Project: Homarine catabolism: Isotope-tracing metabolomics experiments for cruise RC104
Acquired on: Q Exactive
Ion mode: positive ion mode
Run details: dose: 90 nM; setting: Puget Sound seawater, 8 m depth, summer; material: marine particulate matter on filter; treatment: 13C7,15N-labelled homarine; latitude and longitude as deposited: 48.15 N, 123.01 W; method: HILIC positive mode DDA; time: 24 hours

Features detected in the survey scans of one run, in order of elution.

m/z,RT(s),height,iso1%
289.9170,1392,6.8e3,-
174.9470,1394,3.2e4,-
154.9477,1394,3.2e4,-
344.9552,1394,3.0e4,-
144.0429,1394,2.0e4,-
304.9870,1394,1.7e4,-
206.9339,1394,1.6e4,-
313.0000,1394,1.4e4,-
221.0232,1394,7.5e3,-
181.0307,1395,2.3e4,-
254.9193,1395,9.5e3,-
450.9068,1395,7.4e3,-
337.8782,1396,1.6e4,-
274.9979,1396,1.5e4,-
405.8829,1396,1.5e4,-
145.0188,1396,1.4e4,-
94.5459,1396,1.3e4,-
157.9794,1396,1.2e4,-
253.9647,1396,1.2e4,-
361.9190,1396,1.2e4,-
271.9309,1396,1.2e4,-
252.8709,1396,1.1e4,-
189.9699,1396,1.0e4,-
469.8214,1396,8.8e3,-
239.9319,1396,7.1e3,-
236.0738,1398,2.3e4,-
172.9584,1398,1.8e4,-
406.9169,1398,1.5e4,-
321.9007,1398,1.3e4,-
192.9576,1398,1.2e4,-
229.9497,1398,8.4e3,-
215.9491,1398,8.4e3,-
206.1022,1398,6.9e3,-
220.9194,1399,5.5e4,-
334.0894,1399,2.4e4,-
283.9538,1399,1.2e4,-
361.8931,1399,9.2e3,-
333.9068,1399,8.7e3,-
259.9389,1399,8.6e3,-
362.8234,1399,8.6e3,-
155.1066,1399,8.4e3,-
216.0957,1401,4.7e4,-
102.0223,1401,2.1e4,-
142.0541,1401,2.0e4,-
77.0392,1401,1.8e4,-
156.9826,1401,1.2e4,-
84.0119,1401,1.1e4,-
112.9315,1401,9.4e3,-
140.9971,1402,6.9e4,-
82.0143,1402,4.6e4,-
101.9846,1402,3.7e4,-
409.8803,1402,9.8e3,-
167.0127,1402,9.0e3,-
264.9092,1402,8.7e3,-
212.9383,1402,7.2e3,-
281.9207,1403,2.2e4,-
249.9490,1403,8.2e3,-
170.9253,1405,4.8e4,-
200.9505,1405,9.7e3,-
142.1226,1405,8.9e3,-
303.9286,1406,1.3e4,-
280.8867,1406,1.2e4,-
148.9434,1408,1.6e4,-
104.9081,1408,1.4e4,-
168.0437,1408,1.3e4,-
99.9877,1408,1.2e4,-
381.8680,1408,9.5e3,-
236.8970,1409,7.9e4,-
118.0351,1409,3.3e4,-
98.9951,1409,3.3e4,-
447.8396,1409,7.2e3,-
298.9211,1409,7.0e3,-
159.0077,1410,3.5e4,-
347.8924,1410,1.2e4,-
74.9760,1410,7.5e3,-
120.0326,1410,7.4e3,-
97.0652,1410,6.9e3,-
131.0815,1412,1.4e4,-
118.0057,1412,6.7e3,-
222.9170,1413,1.1e4,-
194.9403,1413,1.1e4,-
97.0080,1413,8.8e3,-
262.9094,1413,8.5e3,-
119.9950,1413,7.5e3,-
172.1160,1413,7.3e3,-
343.8952,1415,2.0e4,-
95.0400,1415,1.6e4,-
96.0240,1415,1.5e4,-
274.9061,1415,1.4e4,-
368.8664,1415,1.0e4,-
244.9344,1415,1.0e4,-
186.9609,1415,1.0e4,-
223.0501,1415,9.0e3,-
126.0413,1415,9.0e3,-
121.0190,1415,8.7e3,-
114.0552,1415,7.2e3,-
137.0501,1416,1.8e4,-
221.9203,1416,8.6e3,-
260.9119,1417,5.1e4,-
214.9394,1417,3.9e4,-
143.0301,1417,1.4e4,-
102.5359,1417,8.7e3,-
181.9387,1417,8.6e3,-
333.0553,1417,6.7e3,-
302.8687,1419,4.7e4,-
216.0952,1419,4.4e4,-
280.9111,1419,3.3e4,-
392.8552,1419,1.8e4,-
284.8670,1419,1.5e4,-
304.9016,1419,1.3e4,-
264.9336,1419,1.3e4,-
164.9205,1419,8.1e3,-
284.9202,1419,8.1e3,-
179.0637,1419,7.7e3,-
236.0740,1420,3.1e4,-
434.8122,1420,2.8e4,-
214.9017,1420,1.7e4,-
300.9043,1420,1.4e4,-
342.8613,1420,1.2e4,-
346.8584,1420,1.2e4,-
368.8404,1422,3.1e4,-
326.8836,1422,2.7e4,-
101.0255,1422,1.9e4,-
213.2817,1422,1.8e4,-
474.8047,1422,1.7e4,-
412.8301,1422,1.6e4,-
284.9268,1422,1.1e4,-
246.9111,1422,8.7e3,-
88.0892,1422,7.2e3,-
77.0392,1423,2.9e4,-
99.9710,1423,1.7e4,-
134.0125,1423,1.5e4,-
458.8270,1423,1.5e4,-
346.8829,1423,1.3e4,-
436.8454,1423,1.3e4,-
502.8103,1423,9.4e3,-
181.1627,1423,8.2e3,-
146.9255,1423,7.7e3,-
252.0452,1423,7.1e3,-
96.0448,1424,1.4e4,-
167.0469,1424,1.2e4,-
540.7762,1424,1.1e4,-
195.0877,1424,1.1e4,-
586.7851,1424,9.8e3,-
564.7912,1424,8.8e3,-
290.8839,1424,8.5e3,-
480.8217,1426,2.0e4,-
524.8110,1426,1.8e4,-
228.1051,1426,1.2e4,-
117.9814,1426,1.1e4,-
233.1208,1426,1.0e4,-
261.1431,1427,3.2e4,-
127.0867,1427,1.1e4,-
112.0759,1427,9.9e3,-
200.0341,1427,9.8e3,-
90.1111,1427,9.4e3,-
126.0663,1427,9.3e3,-
226.0530,1427,9.1e3,-
149.0597,1427,8.6e3,-
134.1176,1427,8.4e3,-
432.8400,1427,8.2e3,-
112.0620,1428,2.9e4,-
608.7932,1428,1.3e4,-
199.0534,1428,1.1e4,-
493.8113,1428,9.6e3,-
125.0823,1428,9.0e3,-
234.1335,1428,8.9e3,-
96.0561,1428,8.6e3,-
424.8512,1428,8.2e3,-
101.0794,1428,8.2e3,-
96.0812,1430,4.5e4,-
92.0372,1430,2.4e4,-
273.1265,1430,1.8e4,-
652.7568,1430,1.2e4,-
710.8128,1430,9.4e3,-
132.1019,1430,9.1e3,-
72.0450,1430,8.1e3,-
111.5411,1430,7.9e3,-
152.1280,1430,7.8e3,-
153.0505,1430,7.1e3,-
713.8212,1431,2.1e4,-
797.8030,1431,1.7e4,-
766.8023,1431,1.5e4,-
117.1388,1431,1.1e4,-
181.9736,1431,1.1e4,-
130.0975,1431,8.5e3,-
153.0909,1431,8.2e3,-
91.0421,1432,3.5e4,-
163.0327,1432,2.3e4,-
116.1072,1432,2.3e4,-
217.1068,1432,1.8e4,-
850.7848,1432,1.5e4,-
118.1228,1432,1.3e4,-
88.0223,1432,9.2e3,-
671.8301,1434,2.4e4,-
135.1016,1434,1.7e4,-
142.0055,1435,2.5e4,-
629.8387,1435,2.2e4,-
640.8292,1435,1.7e4,-
186.1852,1435,1.5e4,-
140.0168,1435,1.4e4,-
100.9793,1435,9.4e3,-
170.0269,1436,2.1e4,-
180.9396,1437,6.0e4,-
117.0660,1437,2.5e4,-
112.0953,1437,1.8e4,-
177.9763,1437,1.8e4,-
392.2871,1437,1.1e4,-
159.0303,1438,5.4e4,-
206.9433,1438,4.6e4,-
187.9448,1438,3.7e4,-
103.0506,1438,1.8e4,-
112.0508,1438,1.8e4,-
214.1471,1438,1.5e4,-
184.9198,1439,4.1e4,-
78.9563,1439,4.1e4,-
215.1455,1439,3.3e4,-
312.8916,1439,1.3e4,-
96.0812,1440,5.7e4,-
116.0820,1440,2.8e4,-
114.0664,1440,2.2e4,-
234.0768,1440,1.9e4,-
100.0509,1440,1.6e4,-
89.0602,1440,1.4e4,-
179.0103,1441,3.4e4,-
293.9086,1441,2.8e4,-
184.9613,1441,2.3e4,-
95.0443,1441,2.2e4,-
164.1362,1441,2.0e4,-
102.0553,1441,1.9e4,-
128.9758,1441,1.8e4,-
89.0714,1442,3.4e4,-
228.9510,1442,3.4e4,-
128.9249,1444,7.4e4,-
252.9157,1444,6.9e4,-
105.0450,1444,3.7e4,-
142.0039,1444,3.0e4,-
210.0583,1445,4.3e4,-
286.9281,1445,4.2e4,-
188.9415,1445,3.6e4,-
426.8685,1445,3.0e4,-
378.8790,1445,2.9e4,-
67.0423,1445,2.6e4,-
123.6710,1445,2.1e4,-
88.0955,1446,4.2e4,-
864.7836,1446,3.7e4,-
124.0969,1447,4.7e4,-
374.8832,1447,4.4e4,-
227.9372,1447,3.5e4,-
73.0848,1447,3.5e4,-
294.9057,1447,3.1e4,-
124.0872,1448,6.9e4,-
128.9726,1448,5.2e4,-
312.9073,1448,4.9e4,-
185.1148,1448,4.6e4,-
114.1109,1448,4.4e4,-
112.0872,1448,3.3e4,-
93.0219,1448,2.9e4,-
242.9140,1449,7.0e4,-
245.0953,1449,4.9e4,-
219.0473,1449,4.6e4,-
604.8482,1449,3.4e4,-
396.8652,1449,6.0e4,-
128.9757,1449,5.0e4,-
519.8379,1449,4.2e4,-
250.9329,1449,3.5e4,-
111.0556,1449,2.9e4,-
546.7935,1450,5.1e4,-
129.0906,1450,4.0e4,-
82.5377,1451,5.6e4,-
128.8494,1452,4.8e4,-
160.0227,1452,3.9e4,-
86.0799,1452,3.7e4,-
317.9161,1453,5.9e4,-
186.9565,1453,5.5e4,-
99.0557,1453,4.6e4,-
62.9912,1453,3.3e4,-
129.0895,1454,5.5e4,-
391.2840,1454,4.0e4,-
440.8291,1455,8.0e4,-
215.0866,1455,7.7e4,-
602.3489,1456,6.9e4,-
813.7747,1456,3.6e4,-
212.0739,1457,6.8e4,-
530.8168,1457,4.1e4,-
126.0776,1458,6.3e4,-
629.8393,1458,5.1e4,-
211.9517,1459,7.6e4,-
426.8685,1459,5.7e4,-
123.6748,1459,4.1e4,-
93.0218,1459,3.0e4,-
110.0715,1460,4.8e4,-
89.0714,1460,3.9e4,-
209.9420,1461,4.2e4,-
87.0558,1462,4.9e4,-
286.9280,1462,4.0e4,-
667.7926,1463,6.6e4,-
128.9759,1463,6.0e4,-
128.9321,1464,5.6e4,-
159.0303,1465,6.4e4,-
214.9399,1465,5.8e4,-
238.0672,1467,7.8e4,-
771.7839,1467,5.8e4,-
613.3396,1468,7.9e4,-
447.3478,1468,5.2e4,-
86.0844,1469,6.1e4,-
625.8019,1470,4.6e4,-
140.0819,1470,5.5e4,-
62.9917,1470,5.1e4,-
671.8293,1470,4.9e4,-
84.9642,1470,4.6e4,-
666.3213,1471,6.4e4,-
235.8510,1471,5.6e4,-
168.3801,1471,3.3e4,-
253.9316,1472,8.1e4,-
569.3763,1472,6.5e4,-
113.0712,1472,5.5e4,-
895.7845,1473,8.1e4,-
433.8825,1473,7.8e4,-
128.9342,1474,7.2e4,-
63.1118,1474,5.0e4,-
160.0228,1474,4.1e4,-
62.8535,1474,4.1e4,-
554.8150,1474,5.0e4,-
623.3606,1474,4.7e4,-
886.7672,1474,4.0e4,-
426.8685,1475,6.5e4,-
65.0135,1475,3.9e4,-
209.9420,1477,4.0e4,-
128.9738,1478,8.0e4,-
140.0819,1478,7.5e4,-
117.1026,1478,6.9e4,-
736.8389,1479,8.0e4,-
823.2948,1480,6.3e4,142
453.8917,1481,6.3e4,-
210.9427,1481,5.7e4,-
433.8827,1481,5.6e4,-
129.0566,1481,5.0e4,-
855.7671,1482,7.3e4,-
560.3578,1483,8.1e4,-
254.9323,1483,5.7e4,-
105.9879,1484,7.5e4,-
707.3419,1484,6.8e4,-
870.7033,1484,5.3e4,-
102.9746,1486,7.6e4,-
128.9760,1486,6.0e4,-
667.7927,1486,6.9e4,-
572.8067,1488,6.8e4,-
253.9316,1489,6.7e4,-
728.8234,1489,6.2e4,-
105.0451,1489,3.5e4,-
236.0745,1493,4.1e4,-
396.8664,1495,5.1e4,-
